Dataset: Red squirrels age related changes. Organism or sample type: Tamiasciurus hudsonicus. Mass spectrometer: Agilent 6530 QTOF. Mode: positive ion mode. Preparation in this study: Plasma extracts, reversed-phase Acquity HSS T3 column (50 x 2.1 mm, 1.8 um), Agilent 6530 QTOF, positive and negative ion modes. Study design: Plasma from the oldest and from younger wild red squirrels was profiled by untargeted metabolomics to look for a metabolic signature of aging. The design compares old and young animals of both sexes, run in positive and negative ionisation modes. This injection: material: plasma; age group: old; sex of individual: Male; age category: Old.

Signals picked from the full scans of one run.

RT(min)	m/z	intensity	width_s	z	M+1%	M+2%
23.46	828.569	1.2e4	19	-	-	-
23.46	875.698	8.0e3	8	1	66	-
23.46	888.569	5.8e3	17	1	54	66
23.46	444.305	5.2e3	3	-	-	-
23.46	439.762	4.0e3	10	2	68	-
23.46	905.744	3.9e3	7	1	63	-
23.46	886.573	3.5e3	10	-	-	-
23.46	885.572	3.0e3	19	-	-	-
23.46	926.539	3.0e3	8	-	-	-
23.47	846.574	1.5e4	6	-	-	-
23.47	896.761	7.2e3	7	1	68	41
23.47	917.718	7.0e3	7	1	67	-
23.47	854.570	7.0e3	6	1	66	-
23.47	760.577	6.0e3	6	1	53	-
23.47	904.728	4.8e3	8	-	-	-
23.47	853.572	4.2e3	22	-	-	-
23.47	911.584	4.0e3	9	-	-	-
23.47	422.292	3.2e3	3	-	-	-
23.47	143.031	3.1e3	52	-	-	-
23.48	878.727	1.7e4	7	-	-	-
23.48	777.579	1.3e4	8	1	46	18
23.48	834.571	6.9e3	6	-	-	-
23.48	661.529	3.5e3	3	-	-	-
23.48	904.551	3.4e3	7	-	-	-
23.48	925.527	3.2e3	7	-	-	-
23.48	854.717	2.9e3	9	-	-	-
23.49	418.759	1.6e4	7	-	-	-
23.49	430.770	8.6e3	5	2	51	-
23.49	423.325	6.5e3	3	1	36	-
23.49	188.630	1.2e4	3	-	-	-
23.49	441.297	1.2e4	3	1	34	-
23.49	733.544	9.5e3	3	1	45	18
23.49	369.352	8.9e3	12	1	33	-
23.49	419.269	7.6e3	9	-	-	-
23.49	832.591	6.4e3	5	-	-	-
23.49	900.566	4.8e3	5	-	-	-
23.49	427.260	3.5e3	3	-	-	-
23.50	671.574	1.6e4	10	1	54	-
23.50	168.117	1.3e4	3	2	22	-
23.50	689.517	9.1e3	3	1	43	27
